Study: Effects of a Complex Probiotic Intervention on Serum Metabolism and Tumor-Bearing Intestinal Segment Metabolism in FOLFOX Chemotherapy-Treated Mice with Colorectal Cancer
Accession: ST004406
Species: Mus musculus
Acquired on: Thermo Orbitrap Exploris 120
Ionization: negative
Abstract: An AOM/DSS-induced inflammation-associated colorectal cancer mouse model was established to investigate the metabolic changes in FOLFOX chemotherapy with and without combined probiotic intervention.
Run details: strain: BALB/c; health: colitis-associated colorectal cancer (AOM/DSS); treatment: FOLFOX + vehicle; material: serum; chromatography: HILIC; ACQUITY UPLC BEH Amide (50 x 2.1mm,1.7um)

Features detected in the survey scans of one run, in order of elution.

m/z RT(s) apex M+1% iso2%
131.034 175 4.8e5 - -
119.976 175 4.5e5 - -
555.153 175 4.4e5 25 -
537.005 175 3.8e5 - -
492.118 175 3.7e5 15 -
149.045 175 3.3e5 - -
326.108 175 3.2e5 - -
411.981 175 2.9e5 - -
191.019 175 2.9e5 - -
324.092 175 2.9e5 - -
85.029 175 2.4e5 - -
427.125 175 2.2e5 - -
87.008 175 2.1e5 - -
554.156 175 2.0e5 - -
543.016 175 2.0e5 - -
396.004 175 2.0e5 - -
546.171 175 1.9e5 - -
809.012 175 1.9e5 - -
116.035 175 1.8e5 - -
331.082 175 1.7e5 - -
683.998 175 1.7e5 - -
125.024 175 1.1e5 - -
307.045 175 1.1e5 - -
668.028 175 1.1e5 - -
132.867 175 1.1e5 - -
122.975 175 1.1e5 - -
95.013 175 1.0e5 - -
491.122 175 1.0e5 - -
114.027 175 1.0e5 - -
830.992 175 9.2e4 - -
846.965 175 9.0e4 - -
288.974 175 8.2e4 - -
539.002 175 7.9e4 - -
99.008 175 7.8e4 - -
185.056 175 7.2e4 - -
426.128 175 6.8e4 - -
83.014 175 6.6e4 - -
512.142 175 6.3e4 - -
457.136 175 5.1e4 - -
398.001 175 5.0e4 - -
430.952 175 4.4e4 - -
126.905 175 4.1e4 - -
323.078 175 4.0e4 - -
88.004 175 3.9e4 - -
97.029 175 3.6e4 - -
136.862 175 3.5e4 - -
139.026 176 3.9e5 - -
558.986 176 2.6e5 - -
417.999 176 2.3e5 - -
433.973 176 1.9e5 - -
105.019 176 1.6e5 - -
293.068 176 1.3e5 - -
302.072 176 1.3e5 - -
283.029 176 1.2e5 - -
580.970 176 1.1e5 - -
361.006 176 1.1e5 - -
365.088 176 9.6e4 - -
488.978 176 9.3e4 - -
574.956 176 9.2e4 - -
199.010 176 9.0e4 - -
172.061 176 8.6e4 - -
174.992 176 8.5e4 - -
466.136 176 8.4e4 - -
564.996 176 8.2e4 - -
363.998 176 8.1e4 - -
183.028 176 7.0e4 - -
225.112 176 6.4e4 - -
373.060 176 6.4e4 - -
326.091 176 5.8e4 - -
321.063 176 5.3e4 - -
349.963 176 4.8e4 - -
269.139 176 4.8e4 - -
301.216 176 4.6e4 - -
335.078 176 4.4e4 - -
206.030 176 3.9e4 - -
298.069 176 3.8e4 - -
455.084 176 3.0e4 - -
208.984 176 1.0e6 - -
329.027 176 1.2e5 - -
291.026 176 6.7e4 - -
299.005 176 5.1e4 - -
219.007 176 4.5e4 - -
345.001 176 4.3e4 - -
219.977 176 3.6e4 - -
199.133 176 2.8e4 - -
167.020 176 2.7e4 - -
223.019 176 2.4e4 - -
102.056 177 3.5e5 - -
275.031 177 3.4e5 - -
407.130 177 2.7e5 - -
209.948 177 2.1e5 - -
267.009 177 1.6e5 - -
261.028 177 8.0e4 - -
398.122 177 7.8e4 - -
330.031 177 5.5e4 - -
461.126 177 4.7e4 - -
391.135 177 4.4e4 - -
339.067 177 3.5e4 - -
325.088 178 5.5e5 - -
213.012 178 5.1e5 - -
254.014 178 3.2e5 - -
274.060 178 2.1e5 - -
229.007 178 1.6e5 - -
217.082 178 1.6e5 - -
236.004 178 8.0e4 - -
258.082 178 7.6e4 - -
145.061 178 7.2e4 - -
425.123 178 6.2e4 - -
219.047 178 6.2e4 - -
194.905 178 4.1e4 - -
231.978 178 3.2e4 - -
314.064 179 2.2e5 - -
316.061 179 6.9e4 - -
192.033 179 6.5e4 - -
226.995 179 3.7e4 - -
271.227 179 3.7e4 - -
236.052 179 3.1e4 - -
309.057 179 2.5e4 - -
766.925 179 9.1e5 72 -
736.915 179 8.9e5 66 -
199.037 179 5.6e5 - -
765.918 179 4.7e5 86 -
751.900 179 1.4e5 48 -
260.023 179 1.2e5 - -
224.958 179 1.2e5 - -
215.128 179 6.5e4 - -
160.061 179 4.8e4 - -
143.991 179 4.1e4 - -
165.019 179 3.2e4 - -
242.220 179 2.3e4 - -
162.939 180 4.8e5 - -
735.907 180 4.6e5 76 -
378.241 180 9.5e4 - -
769.949 180 8.6e4 - -
172.957 180 5.8e4 - -
528.277 181 1.9e6 23 -
180.066 181 3.6e5 - -
189.066 181 6.3e4 - -
172.038 181 4.3e4 - -
271.106 181 9.8e5 - -
244.058 181 9.1e5 8 -
260.077 181 8.0e5 12 -
296.134 181 5.0e5 - -
217.022 181 5.0e5 - -
113.024 181 4.9e5 - -
189.975 181 3.0e5 - -
239.076 181 2.9e5 - -
223.082 181 2.6e5 - -
221.066 181 2.3e5 - -
566.233 181 2.1e5 - -
244.082 181 1.9e5 - -
181.071 181 1.7e5 - -
135.029 181 1.6e5 - -
200.032 181 1.6e5 - -
352.212 181 1.4e5 - -
146.082 181 1.4e5 - -
233.077 181 1.2e5 - -
177.040 181 1.2e5 - -
218.021 181 1.2e5 - -
151.061 181 1.2e5 - -
85.029 181 1.1e5 - -
156.052 181 1.1e5 - -
494.956 181 8.9e4 - -
137.024 181 7.2e4 - -
159.029 181 7.0e4 - -
465.968 181 6.7e4 - -
842.751 181 6.7e4 - -
190.035 181 6.4e4 - -
207.050 181 6.3e4 - -
134.047 181 6.1e4 - -
591.808 181 5.8e4 - -
563.944 181 4.8e4 - -
672.833 181 3.3e4 - -
509.862 181 3.3e4 - -
187.001 182 1.7e6 6 8
408.910 182 1.7e6 9 28
506.887 182 1.2e6 11 39
310.933 182 1.1e6 11 23
686.809 182 1.1e6 19 47
646.874 182 1.0e6 - -
588.832 182 8.6e5 11 44
226.082 182 7.1e5 8 -
294.902 182 6.6e5 - -
410.001 182 6.5e5 - -
784.785 182 6.1e5 19 58
490.856 182 6.0e5 10 34
114.980 182 5.8e5 - -
142.975 182 5.3e5 - -
507.979 182 4.9e5 - -
119.017 182 4.9e5 - -
604.864 182 4.9e5 - -
159.965 182 4.3e5 8 -
221.030 182 3.9e5 - -
434.947 182 3.5e5 - -
336.970 182 3.3e5 - -
249.025 182 3.2e5 - -
246.020 182 3.2e5 - -
744.850 182 3.2e5 - -
198.074 182 3.1e5 - -
87.008 182 3.0e5 - -
882.762 182 3.0e5 - -
158.969 182 3.0e5 - -
228.064 182 2.8e5 - -
253.092 182 2.7e5 - -
217.011 182 2.6e5 - -
412.956 182 2.5e5 - -
129.019 182 2.5e5 - -
648.850 182 2.4e5 - -
179.038 182 2.3e5 - -
314.979 182 2.2e5 - -
221.984 182 2.2e5 - -
884.756 182 2.1e5 - -
201.016 182 2.1e5 - -
312.024 182 2.1e5 - -
605.957 182 2.1e5 - -
606.862 182 2.0e5 - -
454.917 182 2.0e5 - -
532.924 182 2.0e5 - -
238.993 182 2.0e5 - -
137.996 182 1.9e5 - -
510.933 182 1.9e5 - -
212.956 182 1.8e5 - -
71.014 182 1.7e5 - -
172.985 182 1.7e5 - -
353.208 182 1.7e5 - -
210.088 182 1.7e5 - -
338.928 182 1.7e5 - -
550.875 182 1.5e5 28 51
650.847 182 1.5e5 - -
265.074 182 1.4e5 - -
411.999 182 1.4e5 - -
99.008 182 1.4e5 - -
75.008 182 1.4e5 - -
296.900 182 1.4e5 - -
209.066 182 1.4e5 - -
267.090 182 1.4e5 - -
391.152 182 1.4e5 - -
173.056 182 1.3e5 - -
221.154 182 1.2e5 - -
171.027 182 1.2e5 - -
452.900 182 1.2e5 - -
235.083 182 1.1e5 - -
742.775 182 1.1e5 - -
886.741 182 1.1e5 - -
299.001 182 1.0e5 - -
235.121 182 1.0e5 - -
379.224 182 1.0e5 - -
262.048 182 1.0e5 - -
690.806 182 1.0e5 - -
436.944 182 1.0e5 - -
356.940 182 9.9e4 - -
980.739 182 9.7e4 - -
180.059 182 9.4e4 - -
396.979 182 9.3e4 - -
727.901 182 8.7e4 - -
453.895 182 8.5e4 - -
377.209 182 8.4e4 - -
984.710 182 8.4e4 - -
381.240 182 8.4e4 - -
238.092 182 8.3e4 - -
303.077 182 8.2e4 - -
670.835 182 7.8e4 - -
840.751 182 7.8e4 - -
630.901 182 7.1e4 - -
592.830 182 7.0e4 - -
197.092 182 7.0e4 - -
97.977 182 6.9e4 - -
149.944 182 6.7e4 - -
806.745 182 6.6e4 - -
144.973 182 6.4e4 - -
171.006 182 6.1e4 - -
223.027 182 5.9e4 - -
170.045 182 5.8e4 - -
572.859 182 5.6e4 - -
116.978 182 5.5e4 - -
196.994 182 5.2e4 - -
251.994 182 5.0e4 - -
125.035 182 4.4e4 - -
757.755 182 3.8e4 - -
233.029 182 3.1e4 - -
392.879 183 8.5e5 8 26
269.089 183 6.1e5 - -
128.071 183 5.1e5 - -
226.048 183 4.8e5 - -
242.043 183 3.8e5 - -
407.986 183 3.5e5 - -
714.895 183 3.4e5 - -
505.963 183 3.2e5 - -
684.884 183 2.9e5 - -
381.083 183 2.5e5 - -
215.007 183 2.4e5 - -
262.092 183 2.2e5 15 -
267.074 183 1.9e5 - -
147.946 183 1.6e5 - -
982.724 183 1.5e5 - -
140.035 183 1.5e5 - -
294.119 183 1.3e5 - -
546.822 183 1.2e5 - -
644.798 183 1.1e5 - -
510.883 183 9.7e4 - -
608.909 183 9.4e4 - -
196.058 183 8.9e4 - -
824.721 183 8.8e4 - -
154.061 183 8.6e4 - -
744.776 183 7.8e4 - -
787.767 183 7.4e4 - -
202.071 183 7.3e4 - -
215.014 183 7.3e4 - -
826.715 183 6.8e4 - -
103.956 183 6.6e4 - -
86.024 183 6.3e4 - -
355.918 183 6.1e4 - -
110.024 183 5.5e4 - -
768.812 183 5.3e4 - -
184.061 183 5.1e4 - -
922.697 183 5.0e4 - -
202.938 183 5.0e4 - -
132.946 183 4.7e4 - -
144.066 183 4.5e4 - -
338.968 183 4.3e4 - -
689.782 183 4.2e4 - -
145.098 183 3.9e4 - -
423.235 183 3.8e4 - -
290.087 183 3.1e4 - -
350.868 183 1.5e5 - -
188.082 183 8.0e4 - -
380.256 183 7.5e4 26 -
111.031 183 6.4e4 - -
123.019 183 4.1e4 - -
690.783 183 3.7e4 - -
381.044 184 3.7e5 - -
154.037 184 1.2e5 - -
726.745 184 6.3e4 - -
205.035 184 4.8e4 - -
173.009 184 4.1e4 - -
299.098 184 3.6e4 - -
119.035 185 1.7e6 - -
219.986 185 2.6e5 - -
362.077 185 1.3e5 - -
448.845 185 1.1e5 - -
252.892 185 8.9e4 - -
117.954 185 6.2e4 - -
628.767 185 6.1e4 - -
125.900 185 5.6e4 - -
352.866 185 4.9e4 - -
199.969 185 4.4e4 - -
394.858 185 2.9e4 - -
199.133 185 2.7e4 - -
532.790 185 2.4e4 - -
187.072 186 9.0e5 - -
123.902 186 1.2e5 - -
432.814 186 7.0e4 - -
419.063 186 6.7e4 - -
530.791 186 6.2e4 - -
132.867 186 5.1e4 - -
133.014 186 4.6e4 - -
224.958 186 4.0e4 - -
134.865 186 3.8e4 - -
133.050 186 2.8e4 - -
161.944 186 2.7e4 - -
299.259 186 2.6e4 - -
434.812 186 2.4e4 - -
116.035 186 5.4e5 - -
231.098 186 1.4e5 - -
236.860 186 1.3e5 - -
334.837 186 1.1e5 - -
376.905 186 6.0e4 - -
450.844 186 4.2e4 - -
213.113 186 3.9e4 - -
395.853 186 3.7e4 - -
628.824 186 2.6e4 - -
710.771 186 2.5e4 - -
162.939 187 6.7e5 - -
216.987 187 7.3e4 - -
164.938 187 5.4e4 - -
314.064 187 5.3e4 - -
432.872 187 4.8e4 - -
493.830 187 4.2e4 - -
178.035 187 2.8e4 - -
238.858 187 2.8e4 - -
318.863 187 2.7e4 - -
158.045 187 2.6e4 - -
451.820 187 2.6e4 - -
612.794 187 2.4e4 - -
514.817 187 2.4e4 - -
437.290 187 2.3e4 - -
474.882 188 6.1e4 - -
334.895 188 5.5e4 - -
530.848 188 3.8e4 - -
575.834 188 3.2e4 - -
353.843 188 3.2e4 - -
416.840 188 2.5e4 - -
196.072 189 7.9e5 - -
278.928 189 4.1e4 - -
495.268 189 3.5e4 - -
201.012 189 2.9e4 - -
556.885 189 2.6e4 - -
379.880 189 2.5e4 - -
477.857 189 2.3e4 - -
325.088 190 7.8e4 - -
